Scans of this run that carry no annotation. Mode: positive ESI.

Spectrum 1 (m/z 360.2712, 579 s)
mz | rel. int. %
186.041 | 6
273.878 | 2
360.270 | 100

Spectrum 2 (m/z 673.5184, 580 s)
mz | rel. int. %
177.086 | 100
178.089 | 18
191.102 | 10
193.120 | 42
194.123 | 8
209.152 | 12
265.176 | 76
337.234 | 70
338.237 | 24
353.268 | 9
409.286 | 11
425.327 | 26
497.379 | 21
498.384 | 15
575.502 | 18
576.494 | 7
629.355 | 7
669.914 | 8

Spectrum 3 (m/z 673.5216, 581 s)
mz | rel. int. %
177.088 | 100
177.120 | 4
178.092 | 11
193.119 | 21
249.142 | 6
265.175 | 32
266.180 | 12
313.267 | 4
337.237 | 56
338.233 | 10
339.248 | 7
353.265 | 4
425.318 | 9
426.336 | 6
497.387 | 5
575.501 | 5
576.505 | 4
670.504 | 5

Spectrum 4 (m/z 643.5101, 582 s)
mz | rel. int. %
110.054 | 4
175.145 | 3
177.086 | 100
178.089 | 7
179.114 | 4
191.107 | 6
193.117 | 41
209.151 | 5
265.174 | 8
268.200 | 6
279.156 | 4
337.232 | 49
338.240 | 12
353.264 | 5
354.281 | 5
497.383 | 17
498.344 | 3
498.390 | 5

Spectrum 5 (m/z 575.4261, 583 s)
mz | rel. int. %
137.098 | 18
143.102 | 13
149.134 | 20
157.098 | 12
163.154 | 11
239.050 | 14
253.169 | 19
271.183 | 13
351.180 | 14
369.193 | 17
463.307 | 13
471.364 | 14
537.460 | 13
538.123 | 13
572.072 | 20
573.310 | 13
573.491 | 20
575.421 | 100

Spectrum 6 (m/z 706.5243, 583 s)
mz | rel. int. %
149.132 | 12
237.150 | 13
242.114 | 11
264.122 | 11
265.168 | 19
276.192 | 15
356.076 | 13
395.333 | 12
426.322 | 11
434.295 | 12
449.304 | 11
461.311 | 13
494.339 | 13
595.409 | 18
598.485 | 11
703.491 | 11
704.466 | 15
706.528 | 100

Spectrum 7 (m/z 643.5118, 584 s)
mz | rel. int. %
138.051 | 9
173.093 | 7
177.087 | 100
177.152 | 9
178.079 | 14
191.104 | 7
193.118 | 79
194.116 | 10
197.135 | 7
287.234 | 7
290.994 | 7
337.226 | 34
338.234 | 11
353.244 | 9
497.378 | 17
498.380 | 11
559.977 | 7
640.917 | 8

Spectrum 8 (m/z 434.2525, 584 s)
mz | rel. int. %
109.098 | 6
131.091 | 6
134.093 | 7
163.024 | 5
165.970 | 5
166.983 | 13
167.992 | 100
168.884 | 2
168.995 | 6
169.988 | 9
290.983 | 5
313.812 | 4
340.182 | 5
370.071 | 4
413.289 | 2
434.253 | 85

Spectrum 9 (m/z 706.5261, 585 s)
mz | rel. int. %
121.099 | 11
177.089 | 15
207.176 | 12
243.114 | 11
245.118 | 15
245.151 | 12
325.159 | 15
362.193 | 20
392.281 | 16
438.288 | 33
465.278 | 12
482.273 | 19
483.276 | 30
594.393 | 23
594.421 | 22
652.352 | 12
703.516 | 15
706.520 | 100

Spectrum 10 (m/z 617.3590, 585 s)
mz | rel. int. %
127.988 | 5
137.131 | 4
163.110 | 8
219.171 | 100
220.177 | 24
317.096 | 7
333.114 | 7
335.091 | 8
336.116 | 4
338.115 | 6
340.269 | 4
351.121 | 16
352.129 | 13
477.986 | 7
540.008 | 9
558.020 | 7
569.295 | 7
617.350 | 7

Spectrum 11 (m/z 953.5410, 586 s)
mz | rel. int. %
107.044 | 25
205.121 | 21
415.172 | 33
457.184 | 15
563.226 | 100
564.240 | 47
565.248 | 16
569.315 | 17
619.290 | 86
619.334 | 17
620.296 | 36
675.352 | 42
676.345 | 31
711.292 | 15
730.296 | 13
731.410 | 54
732.412 | 13
732.454 | 16

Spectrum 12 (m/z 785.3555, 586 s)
mz | rel. int. %
107.047 | 41
109.047 | 13
121.061 | 18
124.082 | 22
148.988 | 13
149.062 | 30
160.088 | 13
184.073 | 90
185.076 | 20
203.038 | 12
219.172 | 45
267.115 | 18
397.163 | 15
415.171 | 27
563.226 | 100
564.262 | 18
619.284 | 29
782.565 | 21

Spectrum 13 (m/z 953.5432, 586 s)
mz | rel. int. %
149.058 | 10
163.111 | 8
163.134 | 10
415.175 | 23
441.250 | 8
471.251 | 9
527.292 | 10
563.230 | 100
564.228 | 36
565.230 | 16
619.288 | 30
620.302 | 21
675.345 | 64
676.356 | 14
677.366 | 15
731.278 | 8
731.415 | 35
732.425 | 15

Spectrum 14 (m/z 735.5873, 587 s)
mz | rel. int. %
149.058 | 13
163.109 | 13
177.126 | 11
279.131 | 49
363.267 | 14
381.270 | 13
391.257 | 100
392.265 | 42
409.268 | 49
409.325 | 10
494.400 | 13
521.400 | 53
522.399 | 15
539.400 | 23
651.532 | 14
732.419 | 22
733.413 | 9
735.586 | 54

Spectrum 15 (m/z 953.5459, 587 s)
mz | rel. int. %
149.059 | 6
163.110 | 14
267.124 | 7
415.183 | 9
471.229 | 15
563.226 | 100
564.233 | 25
565.239 | 8
590.296 | 7
619.286 | 36
620.291 | 18
621.293 | 11
675.349 | 37
676.360 | 16
711.276 | 10
729.303 | 8
731.421 | 24
732.417 | 8

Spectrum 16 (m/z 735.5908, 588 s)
mz | rel. int. %
163.108 | 16
164.111 | 12
207.120 | 12
279.131 | 16
335.272 | 20
363.263 | 15
363.293 | 16
381.266 | 13
391.254 | 100
409.262 | 20
521.383 | 28
522.389 | 13
539.395 | 17
599.508 | 24
623.478 | 15
651.533 | 13
732.403 | 21
733.459 | 17

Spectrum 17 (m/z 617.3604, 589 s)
mz | rel. int. %
163.108 | 3
219.173 | 100
220.177 | 12
259.173 | 7
333.114 | 6
335.090 | 5
335.115 | 4
336.125 | 9
351.124 | 18
352.125 | 4
353.128 | 5
475.180 | 8
488.967 | 4
539.997 | 8
540.025 | 5
558.014 | 3
595.215 | 5
617.358 | 6

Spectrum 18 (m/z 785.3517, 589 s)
mz | rel. int. %
107.048 | 8
109.101 | 7
163.111 | 22
184.073 | 100
185.074 | 13
201.096 | 8
250.113 | 12
279.135 | 7
383.275 | 7
391.255 | 7
415.168 | 15
471.222 | 7
563.231 | 41
564.236 | 10
575.485 | 9
600.505 | 7
619.299 | 18
782.869 | 10

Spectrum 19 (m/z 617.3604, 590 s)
mz | rel. int. %
171.082 | 14
219.174 | 100
220.177 | 14
221.183 | 19
259.169 | 20
307.135 | 19
321.112 | 14
333.110 | 23
336.126 | 25
337.123 | 11
349.140 | 18
351.127 | 58
429.798 | 14
433.161 | 12
455.998 | 12
475.176 | 20
540.003 | 25
615.501 | 15

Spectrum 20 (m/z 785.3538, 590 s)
mz | rel. int. %
146.977 | 4
150.062 | 5
184.073 | 100
185.080 | 4
213.109 | 4
236.116 | 4
287.169 | 6
293.073 | 7
306.171 | 6
309.282 | 5
337.154 | 4
393.276 | 5
504.247 | 5
563.230 | 17
566.253 | 5
576.505 | 4
619.295 | 12
645.534 | 4

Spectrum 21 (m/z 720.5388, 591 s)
mz | rel. int. %
150.052 | 17
150.089 | 14
160.073 | 16
234.146 | 36
243.185 | 14
260.253 | 15
280.148 | 22
338.105 | 13
340.184 | 15
452.301 | 33
453.299 | 23
550.420 | 15
565.440 | 22
576.506 | 21
608.413 | 50
609.402 | 26
718.522 | 20
720.536 | 100

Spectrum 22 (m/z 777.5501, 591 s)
mz | rel. int. %
143.079 | 11
175.068 | 18
184.073 | 46
211.100 | 11
221.081 | 33
247.061 | 15
267.088 | 27
268.092 | 11
285.097 | 17
287.111 | 13
391.251 | 13
605.389 | 12
605.442 | 13
608.467 | 11
665.417 | 11
717.532 | 15
775.529 | 46
777.550 | 100

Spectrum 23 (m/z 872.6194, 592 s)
mz | rel. int. %
146.981 | 5
159.082 | 6
190.904 | 5
245.224 | 5
267.066 | 5
270.168 | 5
293.204 | 5
318.137 | 4
361.146 | 10
362.157 | 15
363.165 | 5
380.176 | 8
514.372 | 6
812.576 | 9
812.614 | 9
850.581 | 4
870.612 | 16
872.623 | 100

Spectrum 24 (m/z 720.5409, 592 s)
mz | rel. int. %
142.970 | 7
232.135 | 8
278.138 | 27
324.151 | 7
436.271 | 20
452.299 | 12
496.286 | 47
496.336 | 8
497.294 | 10
548.384 | 15
549.391 | 11
565.439 | 11
607.398 | 7
608.415 | 70
609.422 | 46
610.408 | 10
633.480 | 8
720.538 | 100

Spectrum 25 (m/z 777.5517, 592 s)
mz | rel. int. %
184.071 | 20
193.087 | 10
221.081 | 18
233.124 | 6
249.079 | 12
265.067 | 11
267.082 | 23
268.086 | 9
285.090 | 9
285.114 | 6
321.280 | 7
432.241 | 7
493.284 | 8
561.502 | 7
575.503 | 19
715.523 | 7
775.537 | 23
777.552 | 100

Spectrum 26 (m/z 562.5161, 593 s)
mz | rel. int. %
108.080 | 8
135.118 | 7
163.105 | 9
173.128 | 12
206.190 | 100
207.177 | 7
207.193 | 7
234.220 | 11
235.219 | 13
237.111 | 7
242.129 | 6
251.055 | 7
265.192 | 7
282.281 | 9
300.281 | 7
328.944 | 7
435.220 | 8
452.219 | 6

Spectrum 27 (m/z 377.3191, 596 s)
mz | rel. int. %
115.961 | 4
121.109 | 5
127.055 | 5
143.089 | 4
155.082 | 5
168.091 | 4
173.130 | 5
183.108 | 14
197.141 | 4
215.178 | 5
225.157 | 4
251.176 | 7
252.183 | 5
253.194 | 13
373.874 | 5
374.284 | 25
375.289 | 100
375.433 | 5

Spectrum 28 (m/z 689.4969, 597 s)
mz | rel. int. %
185.966 | 3
219.172 | 3
229.002 | 4
233.194 | 4
241.069 | 5
245.164 | 3
288.242 | 3
295.130 | 4
334.155 | 4
353.111 | 5
459.301 | 3
465.237 | 9
466.243 | 3
577.374 | 24
579.373 | 4
613.109 | 3
687.565 | 4
689.493 | 100

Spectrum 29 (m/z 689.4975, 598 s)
mz | rel. int. %
105.071 | 5
166.099 | 4
173.053 | 4
179.067 | 4
241.124 | 4
272.121 | 4
282.286 | 3
297.136 | 5
391.178 | 4
465.241 | 8
466.235 | 5
533.368 | 4
577.367 | 24
578.374 | 14
579.402 | 11
606.485 | 3
686.466 | 7
689.497 | 100

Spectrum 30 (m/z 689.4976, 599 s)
mz | rel. int. %
135.123 | 5
195.061 | 5
204.121 | 4
223.051 | 10
233.146 | 5
241.069 | 6
254.200 | 6
271.166 | 4
393.321 | 5
465.241 | 11
577.362 | 26
578.378 | 8
579.383 | 31
580.389 | 6
589.489 | 4
617.473 | 5
686.477 | 6
689.496 | 100

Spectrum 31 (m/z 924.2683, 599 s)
mz | rel. int. %
122.101 | 17
223.065 | 29
239.097 | 21
267.000 | 29
281.048 | 25
299.063 | 82
341.019 | 31
342.018 | 27
355.072 | 100
356.070 | 59
357.067 | 57
359.024 | 32
361.027 | 21
371.099 | 35
372.100 | 37
429.084 | 25
430.089 | 39
503.102 | 27

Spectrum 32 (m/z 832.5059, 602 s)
mz | rel. int. %
138.052 | 15
152.149 | 9
167.128 | 8
173.138 | 7
218.015 | 7
236.030 | 27
240.004 | 6
258.019 | 13
298.045 | 7
337.152 | 6
372.280 | 8
415.226 | 10
429.978 | 8
439.226 | 8
552.273 | 10
575.509 | 16
576.275 | 20
832.514 | 100

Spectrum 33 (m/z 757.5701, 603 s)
mz | rel. int. %
150.128 | 3
184.065 | 13
191.143 | 8
271.008 | 4
371.206 | 4
391.306 | 4
431.244 | 6
431.277 | 5
432.234 | 8
575.496 | 4
599.504 | 10
645.446 | 15
646.443 | 8
647.458 | 5
673.517 | 4
755.479 | 4
755.609 | 4
757.568 | 100

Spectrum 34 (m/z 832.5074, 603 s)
mz | rel. int. %
209.117 | 9
235.135 | 8
236.025 | 38
236.065 | 9
240.000 | 13
255.129 | 7
292.265 | 10
337.248 | 9
415.216 | 10
554.305 | 8
576.256 | 14
599.504 | 11
601.504 | 9
621.480 | 7
690.877 | 7
748.227 | 7
828.659 | 8
832.507 | 100

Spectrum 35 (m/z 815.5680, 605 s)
mz | rel. int. %
123.115 | 9
138.049 | 17
154.127 | 11
184.077 | 12
196.075 | 9
236.028 | 100
237.033 | 20
238.027 | 12
238.041 | 11
263.239 | 11
424.273 | 12
480.331 | 19
575.501 | 15
577.507 | 9
599.500 | 12
601.515 | 65
602.520 | 31
811.509 | 11

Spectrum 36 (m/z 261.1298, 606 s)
mz | rel. int. %
130.043 | 8
148.032 | 13
179.169 | 14
192.871 | 14
203.866 | 14
213.065 | 7
213.121 | 8
215.124 | 15
230.874 | 7
232.871 | 12
238.873 | 4
259.186 | 9
261.129 | 100

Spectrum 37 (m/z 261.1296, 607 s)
mz | rel. int. %
115.960 | 10
116.985 | 16
146.057 | 12
158.080 | 5
159.036 | 17
163.951 | 12
177.125 | 11
184.101 | 14
202.865 | 11
204.862 | 8
215.888 | 28
247.919 | 11
259.113 | 12
261.127 | 100

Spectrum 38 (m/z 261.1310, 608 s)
mz | rel. int. %
115.963 | 12
167.073 | 15
172.993 | 11
173.074 | 10
189.036 | 5
192.878 | 13
194.867 | 10
246.912 | 10
261.128 | 100

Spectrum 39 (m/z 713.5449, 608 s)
mz | rel. int. %
109.097 | 19
163.147 | 24
239.054 | 33
245.226 | 16
261.043 | 17
325.870 | 23
326.204 | 14
416.724 | 18
420.420 | 15
433.312 | 100
434.313 | 73
573.478 | 44
575.490 | 21
575.526 | 22
599.511 | 15
665.321 | 15
711.638 | 14
713.547 | 58

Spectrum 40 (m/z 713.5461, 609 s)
mz | rel. int. %
115.992 | 11
159.105 | 15
187.134 | 14
313.131 | 13
335.171 | 23
393.229 | 11
433.183 | 11
433.308 | 100
434.254 | 16
434.310 | 28
455.302 | 15
573.485 | 19
574.498 | 16
575.353 | 12
575.526 | 20
695.531 | 20
698.118 | 15
713.553 | 79

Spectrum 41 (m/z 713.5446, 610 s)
mz | rel. int. %
195.066 | 9
195.132 | 7
221.057 | 7
239.058 | 8
319.038 | 7
351.178 | 12
433.193 | 8
433.253 | 17
433.306 | 100
434.306 | 41
501.962 | 7
537.092 | 11
573.490 | 19
574.511 | 6
575.501 | 7
665.598 | 7
695.527 | 9
713.546 | 79

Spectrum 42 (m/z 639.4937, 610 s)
mz | rel. int. %
124.089 | 10
133.097 | 9
135.116 | 10
166.093 | 6
261.121 | 8
279.169 | 6
293.205 | 8
316.156 | 11
337.274 | 24
353.215 | 6
354.180 | 8
359.262 | 13
373.153 | 7
381.362 | 6
525.364 | 11
587.401 | 6
608.295 | 12
639.497 | 100

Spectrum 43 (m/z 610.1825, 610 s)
mz | rel. int. %
147.061 | 15
149.042 | 35
221.082 | 53
225.048 | 15
239.095 | 80
266.997 | 22
267.996 | 19
268.994 | 18
282.047 | 17
285.006 | 44
286.012 | 25
299.058 | 38
300.066 | 16
355.067 | 100
356.068 | 32
357.068 | 28
400.980 | 14
418.994 | 26

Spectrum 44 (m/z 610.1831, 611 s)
mz | rel. int. %
147.065 | 29
149.042 | 26
167.053 | 19
221.082 | 68
222.080 | 17
239.089 | 15
240.094 | 14
266.995 | 44
267.991 | 13
268.993 | 13
281.052 | 19
283.044 | 21
285.009 | 40
299.060 | 65
355.070 | 100
356.069 | 16
357.070 | 21
400.981 | 25

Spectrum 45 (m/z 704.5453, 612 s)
mz | rel. int. %
190.120 | 28
217.125 | 17
245.117 | 51
276.159 | 35
277.176 | 14
286.143 | 100
287.148 | 27
304.154 | 70
305.161 | 19
322.164 | 89
323.165 | 22
350.158 | 39
434.291 | 65
435.297 | 20
462.290 | 44
480.289 | 19
546.424 | 15
591.381 | 25

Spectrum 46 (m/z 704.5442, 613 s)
mz | rel. int. %
190.122 | 48
217.124 | 17
245.118 | 19
276.159 | 13
280.088 | 13
286.143 | 100
287.147 | 14
304.156 | 71
322.164 | 79
323.166 | 13
350.163 | 51
368.176 | 14
434.286 | 47
435.291 | 21
462.289 | 26
591.382 | 15
702.539 | 19
704.536 | 23

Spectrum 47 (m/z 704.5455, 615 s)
mz | rel. int. %
190.121 | 23
235.127 | 9
245.117 | 29
263.126 | 13
286.142 | 55
304.154 | 57
305.158 | 7
322.163 | 100
323.169 | 24
350.156 | 54
434.291 | 54
435.283 | 10
462.286 | 39
480.300 | 10
592.428 | 15
701.530 | 14
702.541 | 13
704.540 | 31

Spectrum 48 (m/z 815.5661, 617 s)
mz | rel. int. %
96.090 | 11
116.069 | 15
120.963 | 22
138.051 | 18
151.980 | 11
218.014 | 20
222.014 | 11
236.027 | 100
237.032 | 19
576.531 | 12
595.144 | 10
598.502 | 10
601.515 | 58
602.510 | 26
632.511 | 12
695.455 | 24
697.470 | 11
774.997 | 11

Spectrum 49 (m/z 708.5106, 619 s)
mz | rel. int. %
137.097 | 3
146.109 | 3
211.192 | 3
439.204 | 23
440.205 | 4
495.264 | 83
496.264 | 20
497.275 | 6
551.329 | 100
552.326 | 33
553.329 | 6
607.387 | 99
608.389 | 35
609.396 | 10
663.457 | 53
664.454 | 40
665.459 | 6
708.508 | 5

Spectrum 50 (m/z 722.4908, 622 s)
mz | rel. int. %
439.204 | 5
495.266 | 27
496.268 | 9
497.273 | 1
551.328 | 22
552.332 | 8
553.329 | 1
607.389 | 16
608.391 | 4
609.400 | 2
663.456 | 7
664.458 | 3
685.323 | 1
685.435 | 100
686.439 | 5

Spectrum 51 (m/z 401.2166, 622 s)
mz | rel. int. %
115.984 | 7
131.008 | 7
133.093 | 7
147.115 | 9
248.073 | 8
271.120 | 6
311.036 | 6
319.971 | 9
325.656 | 8
332.160 | 6
345.657 | 6
346.170 | 10
350.990 | 6
352.678 | 100
353.180 | 32
353.674 | 39
354.681 | 7
356.942 | 6

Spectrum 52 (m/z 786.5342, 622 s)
mz | rel. int. %
116.068 | 6
123.089 | 12
124.085 | 100
125.080 | 18
184.075 | 5
263.236 | 4
439.204 | 6
495.266 | 14
496.271 | 11
551.328 | 25
552.338 | 10
575.505 | 52
576.506 | 18
607.387 | 21
608.391 | 9
663.451 | 10
664.440 | 5
784.479 | 7

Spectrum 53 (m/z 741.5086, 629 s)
mz | rel. int. %
95.099 | 6
109.103 | 7
121.106 | 8
125.130 | 7
137.134 | 7
150.130 | 7
185.060 | 7
463.275 | 17
464.294 | 11
589.344 | 7
599.508 | 48
600.496 | 20
656.960 | 7
658.497 | 6
672.017 | 6
677.995 | 6
705.020 | 7
741.509 | 100

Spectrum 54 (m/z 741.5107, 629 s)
mz | rel. int. %
107.062 | 5
139.075 | 4
147.122 | 4
216.065 | 5
263.241 | 5
428.800 | 5
455.296 | 5
463.289 | 13
471.011 | 4
585.461 | 4
599.504 | 26
600.498 | 13
601.501 | 7
603.466 | 4
617.093 | 4
681.241 | 4
723.488 | 5
741.506 | 100

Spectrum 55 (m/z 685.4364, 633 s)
mz | rel. int. %
117.961 | 4
222.085 | 4
325.205 | 10
397.001 | 4
486.381 | 5
495.364 | 4
507.343 | 6
518.532 | 4
545.871 | 5
557.415 | 6
615.501 | 45
615.567 | 5
616.494 | 45
617.497 | 16
633.451 | 6
683.453 | 6
683.571 | 5
685.433 | 100

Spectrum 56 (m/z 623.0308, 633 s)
mz | rel. int. %
289.937 | 7
331.954 | 15
333.944 | 6
351.961 | 8
393.964 | 20
401.028 | 7
413.971 | 26
415.978 | 12
455.986 | 16
458.015 | 6
475.997 | 19
477.990 | 32
494.012 | 7
498.994 | 6
540.003 | 63
541.010 | 11
558.020 | 26
623.035 | 100

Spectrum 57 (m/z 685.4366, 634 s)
mz | rel. int. %
203.174 | 4
210.057 | 4
335.258 | 7
404.148 | 6
409.274 | 5
467.310 | 5
489.005 | 4
559.517 | 4
582.373 | 5
615.489 | 40
616.499 | 22
617.511 | 6
648.624 | 4
649.312 | 4
671.117 | 5
681.332 | 4
682.298 | 4
685.439 | 100

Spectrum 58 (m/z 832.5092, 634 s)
mz | rel. int. %
173.074 | 11
236.025 | 55
265.251 | 25
295.102 | 13
353.160 | 11
355.189 | 11
361.002 | 16
415.238 | 13
439.256 | 13
440.226 | 14
460.971 | 13
517.326 | 14
553.274 | 11
575.513 | 17
602.530 | 14
627.459 | 13
829.632 | 14
832.507 | 100

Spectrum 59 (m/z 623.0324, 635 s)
mz | rel. int. %
182.964 | 12
212.915 | 10
227.044 | 10
241.946 | 10
268.922 | 12
290.003 | 16
331.956 | 30
351.962 | 11
393.969 | 16
413.984 | 14
415.973 | 23
455.993 | 12
475.988 | 28
477.999 | 28
540.009 | 100
541.004 | 18
558.019 | 31
623.032 | 92

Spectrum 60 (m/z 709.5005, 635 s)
mz | rel. int. %
135.967 | 9
175.066 | 8
283.042 | 8
302.942 | 7
337.260 | 9
380.270 | 8
495.258 | 14
496.276 | 11
551.330 | 24
552.339 | 7
607.391 | 38
608.395 | 12
622.057 | 6
641.512 | 100
642.514 | 35
643.525 | 13
663.436 | 18
687.801 | 7

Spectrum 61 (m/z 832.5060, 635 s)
mz | rel. int. %
163.147 | 22
218.001 | 15
236.022 | 15
237.033 | 16
329.233 | 12
359.016 | 12
405.401 | 12
489.076 | 16
529.044 | 19
552.280 | 17
555.287 | 13
575.542 | 12
576.259 | 12
576.494 | 16
642.513 | 20
773.569 | 12
830.761 | 26
832.502 | 100

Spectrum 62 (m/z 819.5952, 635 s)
mz | rel. int. %
115.962 | 8
184.976 | 12
221.089 | 13
291.214 | 8
324.141 | 10
335.211 | 9
416.216 | 8
577.328 | 8
594.333 | 10
602.523 | 7
675.442 | 10
681.483 | 7
707.471 | 7
738.491 | 9
777.130 | 7
817.087 | 7
817.574 | 33
819.596 | 100

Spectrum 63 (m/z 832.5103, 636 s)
mz | rel. int. %
148.940 | 12
173.078 | 15
236.029 | 20
255.083 | 11
258.017 | 16
291.138 | 15
348.128 | 13
361.216 | 18
439.217 | 29
530.310 | 12
552.327 | 16
574.379 | 13
636.941 | 14
690.409 | 13
696.607 | 13
707.926 | 12
795.041 | 14
832.518 | 100

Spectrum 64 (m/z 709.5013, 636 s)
mz | rel. int. %
197.198 | 10
199.987 | 9
416.252 | 10
495.188 | 9
495.265 | 56
551.330 | 43
607.398 | 43
609.427 | 10
631.971 | 10
641.506 | 100
642.511 | 22
663.451 | 13
664.449 | 10
665.456 | 13
667.573 | 9
686.818 | 10
687.153 | 13
706.120 | 9

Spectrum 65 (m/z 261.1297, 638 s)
mz | rel. int. %
151.076 | 10
161.038 | 6
170.066 | 9
176.117 | 9
190.060 | 8
202.080 | 6
230.870 | 15
247.152 | 10
261.133 | 100

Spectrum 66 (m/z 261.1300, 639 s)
mz | rel. int. %
120.965 | 4
126.965 | 11
133.061 | 11
149.058 | 6
176.121 | 11
183.080 | 10
185.095 | 10
199.062 | 8
203.089 | 4
204.847 | 8
217.138 | 6
221.109 | 5
234.996 | 9
261.131 | 100

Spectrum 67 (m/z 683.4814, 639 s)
mz | rel. int. %
101.060 | 13
121.942 | 8
284.002 | 8
310.837 | 5
359.211 | 5
380.275 | 6
409.764 | 6
485.166 | 5
593.293 | 8
601.969 | 5
607.377 | 6
615.493 | 100
616.494 | 34
616.581 | 7
619.998 | 7
635.403 | 7
680.724 | 7
681.263 | 7

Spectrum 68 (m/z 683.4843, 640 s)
mz | rel. int. %
157.109 | 9
198.084 | 8
225.038 | 6
303.228 | 8
304.222 | 6
335.260 | 6
338.288 | 11
438.293 | 7
496.840 | 10
497.254 | 6
505.333 | 6
526.879 | 7
603.536 | 6
615.414 | 7
615.494 | 100
616.502 | 54
617.507 | 18
681.250 | 6

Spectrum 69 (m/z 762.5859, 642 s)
mz | rel. int. %
120.967 | 70
164.004 | 71
187.146 | 14
247.098 | 14
319.264 | 15
336.207 | 24
355.307 | 14
362.193 | 15
494.361 | 16
599.499 | 34
607.484 | 17
621.489 | 65
622.482 | 15
650.457 | 22
650.491 | 18
652.424 | 17
697.011 | 15
762.583 | 100

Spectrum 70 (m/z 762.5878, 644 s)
mz | rel. int. %
120.961 | 35
135.119 | 12
164.007 | 27
216.143 | 13
288.133 | 22
439.218 | 21
474.315 | 14
492.338 | 29
599.500 | 51
604.458 | 13
606.462 | 26
621.477 | 45
622.470 | 18
650.457 | 33
651.464 | 30
719.460 | 14
746.700 | 12
762.592 | 100

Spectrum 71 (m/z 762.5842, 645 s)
mz | rel. int. %
120.964 | 22
164.009 | 49
263.241 | 18
306.134 | 15
318.206 | 17
428.276 | 10
495.342 | 11
538.335 | 18
599.502 | 22
600.505 | 15
621.491 | 21
622.490 | 12
650.465 | 34
651.463 | 23
719.494 | 10
720.467 | 11
760.554 | 11
762.591 | 100

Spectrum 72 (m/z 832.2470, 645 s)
mz | rel. int. %
206.999 | 14
236.025 | 46
265.063 | 13
268.922 | 12
269.010 | 16
281.050 | 19
281.083 | 12
299.064 | 27
300.040 | 28
340.990 | 12
355.078 | 100
357.069 | 20
357.095 | 13
415.046 | 16
429.091 | 18
431.080 | 14
530.288 | 13
832.236 | 26

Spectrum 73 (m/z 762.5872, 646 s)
mz | rel. int. %
120.966 | 13
164.005 | 31
260.127 | 7
262.146 | 11
278.134 | 7
288.127 | 10
352.136 | 8
362.190 | 8
392.275 | 6
492.333 | 10
599.504 | 14
604.448 | 11
606.473 | 6
621.486 | 19
650.461 | 23
651.464 | 14
719.445 | 13
762.593 | 100

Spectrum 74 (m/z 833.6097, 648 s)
mz | rel. int. %
149.045 | 18
207.031 | 13
208.032 | 16
221.077 | 14
236.028 | 55
239.089 | 19
267.085 | 48
285.094 | 45
299.059 | 13
323.279 | 13
341.019 | 17
355.067 | 50
379.208 | 18
429.064 | 20
505.333 | 14
719.464 | 13
831.628 | 72
833.612 | 100

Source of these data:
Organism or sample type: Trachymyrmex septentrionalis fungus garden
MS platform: maXis
Method: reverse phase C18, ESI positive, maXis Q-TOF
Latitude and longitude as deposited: 33.08 N, 81.77 W
Extract: dichloromethane-methanol 2:1
Material: fungus garden
Dataset: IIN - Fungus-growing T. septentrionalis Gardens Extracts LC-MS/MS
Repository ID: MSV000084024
